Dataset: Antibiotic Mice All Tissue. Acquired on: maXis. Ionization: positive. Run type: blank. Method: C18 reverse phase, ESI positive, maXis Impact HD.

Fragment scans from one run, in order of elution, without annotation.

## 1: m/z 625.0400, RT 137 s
#mz,Abund (%)
623.0328,26
622.0286,100
559.0215,2
558.0175,5
541.0073,5
540.0063,15
477.9903,8
475.9944,4
455.9893,3
415.9706,3
413.9757,3
393.9705,3
351.9594,2
331.9523,2

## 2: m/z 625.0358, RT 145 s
#mz,Abund (%)
623.0319,26
622.0291,100
558.0177,5
541.0070,3
540.0068,16
477.9907,7
475.9947,4
455.9885,4
415.9701,3
413.9792,2
393.9713,5
351.9595,2
331.9582,2
291.9392,2

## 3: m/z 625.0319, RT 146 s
#mz,Abund (%)
623.0325,29
622.0305,100
558.0154,5
541.0099,2
540.0057,19
477.9906,7
475.9937,3
455.9882,4
415.9704,2
413.9818,3
393.9688,4
331.9535,2
290.9261,2
289.9411,2

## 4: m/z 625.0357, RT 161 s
#mz,Abund (%)
623.0302,29
622.0291,100
558.0161,4
541.0068,2
540.0038,15
478.9884,2
477.9906,6
475.9904,3
455.9860,3
415.9754,2
413.9760,2
393.9696,3
373.9617,2
331.9528,2

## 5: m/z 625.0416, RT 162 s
#mz,Abund (%)
623.0303,26
622.0287,100
558.0167,4
541.0065,4
540.0065,16
478.9893,2
477.9883,6
475.9941,4
457.9817,1
455.9887,4
415.9784,2
413.9796,2
393.9708,3
331.9514,2

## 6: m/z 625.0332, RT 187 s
#mz,Abund (%)
623.0319,25
622.0302,100
621.8960,1
558.0192,4
541.0146,3
540.0046,14
478.9822,1
477.9879,6
475.9967,3
455.9843,3
415.9722,2
413.9790,2
393.9699,3
331.9552,3

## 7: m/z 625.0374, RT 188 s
#mz,Abund (%)
623.0320,29
622.0286,100
621.9207,2
558.0141,5
541.0017,3
540.0091,16
478.9904,2
477.9888,6
475.9964,3
455.9844,3
415.9708,3
413.9803,2
393.9714,4
331.9548,3

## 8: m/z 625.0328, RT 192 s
#mz,Abund (%)
623.0347,23
622.0302,100
558.0198,4
541.0104,2
540.0085,12
478.9930,1
477.9906,6
475.9930,5
455.9877,3
415.9735,2
413.9792,2
393.9717,4
289.9406,1
287.9464,1

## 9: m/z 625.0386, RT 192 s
#mz,Abund (%)
623.0330,27
622.0289,100
558.0161,5
541.0118,2
540.0067,13
478.9964,1
477.9912,6
475.9914,3
455.9906,3
415.9755,2
413.9761,3
393.9720,3
351.9574,1
331.9558,2

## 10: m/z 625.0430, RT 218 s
#mz,Abund (%)
623.0297,23
622.9630,1
622.0265,100
558.0156,4
541.0056,2
540.0052,15
477.9862,5
475.9931,3
455.9866,2
415.9691,2
413.9780,3
393.9703,3
331.9566,2
289.9427,2

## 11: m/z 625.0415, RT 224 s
#mz,Abund (%)
623.0314,26
622.0276,100
621.8747,1
558.0190,4
541.0046,3
540.0051,14
477.9860,5
475.9906,3
455.9858,3
415.9723,1
413.9763,2
393.9687,4
331.9522,1
289.9443,1

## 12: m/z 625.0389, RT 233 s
#mz,Abund (%)
623.0309,25
622.0284,100
559.0179,1
558.0110,3
541.0067,2
540.0062,15
477.9930,5
475.9990,3
455.9875,4
415.9751,2
413.9764,2
393.9689,3
351.9563,2
331.9500,1

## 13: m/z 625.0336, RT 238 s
#mz,Abund (%)
623.0326,25
622.0286,100
559.0209,1
558.0200,5
541.0062,2
540.0038,14
477.9884,7
475.9937,3
455.9913,2
415.9715,2
413.9718,1
393.9739,3
373.9627,1
331.9535,2

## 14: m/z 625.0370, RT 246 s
#mz,Abund (%)
623.0314,24
622.0289,100
559.0212,1
558.0154,3
541.0062,3
540.0068,14
477.9879,6
475.9902,3
455.9861,3
415.9709,2
413.9796,2
393.9702,4
351.9647,1
331.9542,2

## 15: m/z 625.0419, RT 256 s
#mz,Abund (%)
623.0306,27
622.0284,100
559.0171,2
558.0110,5
541.0060,2
540.0049,15
477.9870,6
475.9964,4
455.9890,4
415.9709,2
413.9748,3
393.9711,4
331.9485,2
289.9444,1

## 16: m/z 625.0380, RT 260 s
#mz,Abund (%)
623.0321,25
622.0288,100
558.0140,5
541.0109,3
540.0047,13
478.9808,1
477.9878,6
475.9934,4
455.9844,3
415.9688,2
413.9778,2
393.9682,2
331.9498,3
125.9919,1

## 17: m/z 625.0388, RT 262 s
#mz,Abund (%)
623.0316,26
622.0292,100
559.0211,2
558.0149,5
541.0085,4
540.0065,14
477.9889,6
475.9898,3
457.9873,2
455.9879,3
413.9765,3
393.9678,3
351.9609,2
331.9538,2

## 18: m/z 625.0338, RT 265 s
#mz,Abund (%)
623.0328,29
622.0297,100
559.0175,1
558.0175,5
541.0093,3
540.0061,13
478.9859,1
477.9867,6
475.9937,4
455.9869,3
415.9736,2
413.9739,2
393.9734,4
331.9524,2

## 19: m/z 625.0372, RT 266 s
#mz,Abund (%)
623.0320,27
622.0291,100
621.9151,1
558.0149,4
541.0081,4
540.0063,15
477.9886,5
475.9931,3
455.9828,3
415.9694,1
413.9759,2
393.9696,2
351.9622,1
331.9542,1

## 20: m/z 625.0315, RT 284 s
#mz,Abund (%)
623.0334,24
622.0296,100
558.0176,4
541.0135,2
540.0065,12
477.9897,6
475.9981,2
457.9850,1
455.9919,2
415.9711,2
413.9759,2
393.9677,2
354.9425,1
331.9547,2

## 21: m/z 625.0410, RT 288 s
#mz,Abund (%)
623.0316,24
622.0300,100
558.0165,5
541.0059,3
540.0035,14
477.9872,7
475.9970,3
455.9871,3
415.9745,2
413.9789,2
393.9691,4
351.9581,2
331.9533,2
289.9469,1

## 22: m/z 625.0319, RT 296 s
#mz,Abund (%)
623.0303,24
622.0287,100
558.0189,5
541.0055,3
540.0034,13
477.9929,5
475.9926,4
455.9869,3
415.9723,2
413.9742,3
393.9702,5
351.9546,2
331.9536,2
125.9934,2

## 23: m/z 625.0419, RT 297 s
#mz,Abund (%)
623.0339,22
622.0298,100
558.0151,4
541.0097,3
540.0059,13
539.9504,1
477.9895,5
475.9916,2
457.9890,1
455.9867,3
415.9740,2
413.9733,2
393.9688,3
353.9573,1

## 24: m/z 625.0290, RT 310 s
#mz,Abund (%)
623.0320,26
622.0280,100
558.0148,4
541.0111,3
540.0068,15
477.9899,7
475.9991,3
455.9854,4
415.9700,3
413.9769,2
393.9712,4
351.9605,2
331.9525,3
290.9250,1

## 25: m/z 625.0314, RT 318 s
#mz,Abund (%)
623.0328,28
622.0299,100
558.0196,5
541.0076,4
540.0062,15
477.9873,6
475.9932,3
455.9884,3
415.9708,3
413.9789,3
393.9740,3
351.9645,1
331.9548,2
287.9473,1

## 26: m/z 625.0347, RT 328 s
#mz,Abund (%)
623.0323,28
622.0280,100
559.0154,1
558.0182,5
541.0096,3
540.0072,15
478.9819,1
477.9911,6
475.9956,2
455.9836,3
415.9705,2
413.9802,2
393.9740,4
331.9560,2

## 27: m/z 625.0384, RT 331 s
#mz,Abund (%)
623.0315,29
622.0291,100
558.0160,6
541.0089,4
540.0062,16
477.9877,8
475.9934,3
457.9878,2
455.9843,3
415.9754,4
413.9756,3
393.9680,3
331.9568,3
289.9424,2

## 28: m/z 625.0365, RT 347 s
#mz,Abund (%)
623.0335,22
622.0287,100
558.0206,4
541.0065,3
540.0084,12
477.9906,5
475.9948,3
455.9888,3
415.9711,2
413.9800,2
393.9658,4
353.9518,2
351.9571,2
331.9555,3

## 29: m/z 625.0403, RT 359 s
#mz,Abund (%)
623.0330,28
622.0306,100
558.0196,6
541.0071,3
540.0043,14
478.9888,2
477.9912,6
475.9926,2
455.9863,3
415.9751,2
413.9795,2
395.9686,1
393.9684,4
289.9448,2

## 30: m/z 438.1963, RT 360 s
#mz,Abund (%)
438.2004,100
339.2185,14
313.0095,10
303.1190,27
172.9488,12
113.0186,10

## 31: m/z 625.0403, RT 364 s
#mz,Abund (%)
623.0327,27
622.0289,100
621.9201,2
558.0206,4
541.0109,3
540.0073,16
478.9905,2
477.9878,7
475.9967,3
455.9883,3
415.9698,3
393.9665,3
331.9513,1
289.9399,1

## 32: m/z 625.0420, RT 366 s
#mz,Abund (%)
623.0324,26
622.0303,100
558.0187,4
541.0082,2
540.0079,15
478.9915,1
477.9878,5
475.9966,3
457.9858,1
455.9895,3
415.9737,3
413.9811,2
393.9708,3
331.9508,2

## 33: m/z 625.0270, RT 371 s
#mz,Abund (%)
623.0345,27
622.9525,1
622.0299,100
558.0185,4
541.0115,2
540.0079,15
478.9870,1
477.9877,6
475.9940,4
455.9839,3
415.9729,3
413.9753,3
393.9709,4
331.9541,2

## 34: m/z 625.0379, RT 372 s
#mz,Abund (%)
623.0346,25
622.0266,100
558.0243,4
541.0117,3
540.0032,17
477.9870,5
475.9969,3
455.9833,1
415.9716,2
413.9735,2
393.9667,3
351.9603,1
331.9588,2
270.9805,1

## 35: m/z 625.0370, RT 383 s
#mz,Abund (%)
623.0287,29
622.0282,100
558.0164,4
541.0085,2
540.0060,16
478.9856,2
477.9891,6
475.9919,4
455.9908,3
415.9717,3
413.9773,3
393.9679,4
331.9487,1
289.9454,1

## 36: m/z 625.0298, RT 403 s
#mz,Abund (%)
623.0339,22
622.0293,100
558.0164,4
541.0079,3
540.0078,14
478.9878,2
477.9904,7
475.9931,4
455.9882,4
415.9743,1
413.9762,2
395.9702,1
393.9677,4
331.9535,2

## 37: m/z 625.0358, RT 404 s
#mz,Abund (%)
623.0309,28
622.0288,100
558.0150,6
541.0084,3
540.0040,14
477.9865,5
475.9918,2
455.9881,2
415.9717,2
413.9699,1
411.9804,2
393.9650,3
331.9519,3
247.9309,2

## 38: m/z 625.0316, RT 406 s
#mz,Abund (%)
623.0347,25
622.0306,100
558.0217,4
541.0092,3
540.0077,13
477.9886,5
475.9886,3
457.9807,2
455.9892,2
415.9677,2
413.9758,3
393.9713,4
351.9611,2
331.9554,2

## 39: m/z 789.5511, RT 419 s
#mz,Abund (%)
789.5542,11
787.6618,6
787.5914,5
786.5868,5
652.5421,6
651.5248,4
606.5586,5
605.5576,9
605.5081,4
302.0254,3
186.0725,3
185.0712,3
185.0508,3
184.0744,100

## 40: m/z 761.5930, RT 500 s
#mz,Abund (%)
624.5126,3
623.5023,30
239.2311,2
201.1645,2
197.0780,2
185.0773,11
184.0726,100
167.0621,2
159.0990,2
137.1257,2
132.0854,2
131.0797,3
111.1175,2
97.1021,2

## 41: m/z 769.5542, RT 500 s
#mz,Abund (%)
628.5085,5
626.5094,7
625.5104,24
624.5063,18
624.4162,5
478.3407,7
343.2907,5
185.0716,5
184.0720,100
173.1294,6
133.1059,6
127.1453,6
108.0860,6

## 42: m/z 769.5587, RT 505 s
#mz,Abund (%)
629.5586,5
627.5294,9
626.5200,8
625.5136,7
624.5139,13
522.2839,5
281.2344,5
243.1105,5
205.1867,6
186.1431,6
185.0709,17
184.0726,100
150.1303,5

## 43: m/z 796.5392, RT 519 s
#mz,Abund (%)
796.5322,6
654.4417,6
653.5531,9
652.5302,8
651.5303,17
385.2683,7
257.1946,8
187.0817,6
186.0756,12
185.0753,14
184.0733,100
173.0972,6
149.1353,5
95.0876,9

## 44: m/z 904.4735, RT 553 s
#mz,Abund (%)
904.4804,31
627.5306,14
606.2959,8
605.5421,16
564.2581,9
323.0188,17
322.0165,18
306.9879,9
305.9780,100
304.9885,8
303.9829,8
285.0026,20
283.9960,61
268.0060,39

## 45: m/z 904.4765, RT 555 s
#mz,Abund (%)
904.4744,23
648.2377,6
605.5449,13
565.2650,6
563.2675,9
337.2316,6
322.0153,14
306.9851,7
305.9808,100
305.9451,10
283.9993,38
268.0048,34
267.9667,7
184.0723,10

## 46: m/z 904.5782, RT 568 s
#mz,Abund (%)
627.5348,21
606.5615,11
605.5389,15
341.3094,8
322.0086,17
307.9791,9
306.9776,19
305.9779,100
284.9925,21
283.9988,43
281.9848,12
268.0079,41
267.0015,9
184.0779,8

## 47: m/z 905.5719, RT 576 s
#mz,Abund (%)
903.4790,7
902.5138,7
627.5443,12
606.5457,8
605.5350,7
563.2467,7
436.1230,8
306.9791,9
305.9807,100
283.9984,54
283.0107,13
269.0058,9
268.0059,42
184.0746,17

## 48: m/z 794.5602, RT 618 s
#mz,Abund (%)
792.5657,8
791.5129,6
653.5317,6
652.5366,12
651.5436,20
354.2737,8
294.1778,6
264.2527,6
185.0769,18
184.0732,100
164.0047,5
152.1477,6
107.0804,7
105.1110,5

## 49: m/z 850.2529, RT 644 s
#mz,Abund (%)
430.0865,17
429.0877,25
373.0999,19
372.1011,27
371.1001,41
360.0222,16
359.0262,24
357.0580,19
356.0728,26
355.0693,100
299.0613,26
285.0124,23
281.0513,30
223.0626,34

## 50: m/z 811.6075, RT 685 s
#mz,Abund (%)
811.6099,6
809.6851,5
794.6905,5
753.4725,5
751.5345,5
628.5379,6
627.5400,14
450.3092,5
413.2489,4
185.0785,22
184.0722,100
164.0099,5
146.9810,18

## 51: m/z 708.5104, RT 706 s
#mz,Abund (%)
665.4621,6
664.4632,13
663.4515,41
609.3908,8
608.3909,39
607.3884,76
553.3301,10
552.3337,31
551.3295,100
551.2576,6
496.2684,24
495.2649,66
439.2047,12
184.0733,16

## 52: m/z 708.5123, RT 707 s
#mz,Abund (%)
665.4725,6
664.4562,30
663.4525,54
609.3964,10
608.3973,41
607.3903,95
553.3310,6
552.3287,27
551.3289,100
496.2700,22
496.2138,4
495.2644,85
439.2059,9
184.0747,5

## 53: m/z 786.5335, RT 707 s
#mz,Abund (%)
664.4534,8
663.4569,8
608.4019,9
607.3879,18
607.3068,5
551.3182,7
496.2665,5
495.2778,9
185.0816,6
184.0731,100
125.0879,7
124.0855,54
122.1000,5
120.9660,5

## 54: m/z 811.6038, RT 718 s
#mz,Abund (%)
755.4727,7
751.4959,10
627.5438,9
605.5516,9
546.3059,5
273.1077,6
265.2870,6
185.0705,9
184.0734,100
183.0997,6
146.9801,24

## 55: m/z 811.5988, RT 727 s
#mz,Abund (%)
809.5781,5
753.4652,6
751.5287,9
624.5069,6
605.5423,6
469.2678,5
261.1161,5
196.8669,7
186.0798,11
184.0722,100
167.9794,11
146.9787,29
87.0926,6

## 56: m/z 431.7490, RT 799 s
#mz,Abund (%)
419.2579,26
223.0272,11
215.0214,13
212.9981,12
211.0278,17
189.0034,23
184.0727,100
174.9899,19
168.9856,11
166.0615,11
163.0133,25
155.0031,11
125.0014,12
86.0961,16
